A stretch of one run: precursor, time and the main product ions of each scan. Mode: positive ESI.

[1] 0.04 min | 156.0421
156.0421 999
113.9639 873
72.9378 586
131.9743 568
90.9481 282
74.0970 163
130.0627 107
108.9586 78
115.9642 74
114.9663 67

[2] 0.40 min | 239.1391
239.1375 999
175.1229 992
84.0813 850
140.0342 817
148.1120 692
211.1440 624
101.0601 417
136.0758 341
130.0863 337
139.0865 269

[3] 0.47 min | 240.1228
240.1217 999
84.0813 704
140.0341 573
101.0601 393
140.0705 290
175.1229 278
222.1118 269
70.0658 225
148.1119 201
130.0862 199

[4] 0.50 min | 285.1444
98.0604 999
84.0813 986
70.0658 789
285.1485 693
221.1282 551
86.0969 320
110.0715 303
72.0815 257
235.1071 255
116.0709 248

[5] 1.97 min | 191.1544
191.1542 999
146.0600 860
163.0582 36

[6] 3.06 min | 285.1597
285.1587 999
84.0815 229
86.0970 170
70.0658 147
239.1546 118
112.0758 85
72.0813 73
131.0491 58
191.2213 47
110.0714 45

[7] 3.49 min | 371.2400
371.2398 999
84.0814 146
353.2477 139
86.0970 134
212.1272 84
159.1165 68
335.2353 64
130.0862 63
72.0812 63
211.1490 62

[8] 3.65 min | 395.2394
395.2414 999
377.2803 140
84.0814 120
70.0658 115
377.2310 96
72.0814 74
120.0809 70
86.0970 69
144.1015 54
210.1371 52

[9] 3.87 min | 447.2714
447.2724 999
86.0967 191
120.0806 91
84.0815 84
211.1445 74
70.0659 70
116.0705 69
343.3529 64
383.1735 59

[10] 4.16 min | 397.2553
397.2570 999
159.1170 139
379.2992 116
135.1169 98
173.1332 82
157.1018 76
385.2899 72
161.1324 61
67.0550 61
133.1011 59

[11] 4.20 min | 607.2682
180.1017 999
303.1695 288
140.0676 106
124.0754 76
607.2768 69
164.0702 60
445.7725 56
295.1411 55
510.2268 53
602.4937 51

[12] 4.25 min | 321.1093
321.1090 999
309.1405 108
84.0813 79
95.0857 75
206.0367 73
312.9533 67
81.0704 62
265.0193 59
56.9691 51

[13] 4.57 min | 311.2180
311.2144 999
95.0859 138
283.2429 105
293.2275 101
147.1170 74
87.0693 63
171.1160 63
133.1012 60
174.1372 59
155.0856 50

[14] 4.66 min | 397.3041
397.3034 999
86.0969 176
379.3346 131
107.0860 80
272.1309 72
70.0658 71
305.2888 66
69.0707 60
60.0199 50

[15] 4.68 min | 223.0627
223.0633 999
56.9657 205
119.0490 177
215.1201 170
208.1247 166
181.1014 163
107.0855 148
95.0860 139
81.0703 112
55.0550 109

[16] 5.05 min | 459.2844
459.2823 999
400.2469 124
133.1014 61
95.0857 59
277.1002 54
435.3359 52
109.1017 51
147.1169 49
69.0707 47
217.1595 47

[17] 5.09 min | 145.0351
122.0194 999
84.9602 170
121.9662 125
97.0080 92
145.0354 47
102.9702 47

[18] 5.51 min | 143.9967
122.0194 999
84.9602 909
79.0185 592
88.0237 400
102.9706 289
121.9664 230
120.9810 142
56.9656 105
97.0079 90
134.0123 76

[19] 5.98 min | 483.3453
483.3455 999
104.1073 183
184.0730 174
88.0397 32
86.0974 29

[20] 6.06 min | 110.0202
87.0046 999
96.0098 189
97.0100 118
88.0048 113
67.0550 81
67.9357 47
77.9994 43
81.0705 43
72.9378 41
86.0070 40

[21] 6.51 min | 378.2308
337.2047 999
355.2154 803
319.1943 366
338.2077 74
378.2316 66
356.2191 55
320.1977 43

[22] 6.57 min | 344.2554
344.2563 999
231.0974 42
88.0761 29
279.7679 21
66.9730 20
76.0994 19
135.0772 18

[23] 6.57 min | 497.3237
497.3206 999
184.0730 145
248.0944 77
392.2888 74
247.8854 70
186.2249 69
273.9952 65
251.2648 64
104.1071 63
55.8963 51

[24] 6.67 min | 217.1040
217.1045 999
157.0261 151
80.9486 80
121.1008 80
160.9419 63

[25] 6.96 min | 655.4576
337.1823 999
355.1925 750
335.1674 244
338.1835 117
336.1760 112
378.2093 90
373.2072 69
497.6091 67
354.1911 65
538.3509 63

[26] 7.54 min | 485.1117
485.1125 999
191.7864 70
115.9078 69
143.9332 64
68.0121 62
130.8377 61
130.8265 56

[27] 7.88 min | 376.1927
335.1666 999
333.1524 215
123.0439 147
336.1702 113
335.1287 79
255.0656 55
333.1891 49
268.7853 46

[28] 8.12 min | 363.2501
363.2491 999
90.9775 81
158.9647 66
162.0802 58

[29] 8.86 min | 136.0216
136.0215 999
109.0760 49
95.0610 43
60.0857 35
116.0751 33
93.0704 33
94.8997 32

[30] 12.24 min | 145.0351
122.0195 999
84.9603 131
121.9664 120
97.0081 83
145.0353 51

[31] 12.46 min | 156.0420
113.9640 999
156.0421 717
131.9744 670
72.9378 626
90.9482 338
74.0971 101
130.0630 87
108.9588 82
115.9643 77
114.9652 75

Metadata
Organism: Rattus norvegicus
MS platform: Q Exactive
Sample: method: C18 reverse phase, positive mode, Q Exactive; material: feces; latitude and longitude as deposited: 42.06 N, 87.67 W; treatment: prebiotic diet (GOS and polydextrose); time: time point 1; strain: Sprague Dawley; extract: methanol-water methanol-water (1:1)
Study: ONR Primary - Stool and Plasma
Keywords: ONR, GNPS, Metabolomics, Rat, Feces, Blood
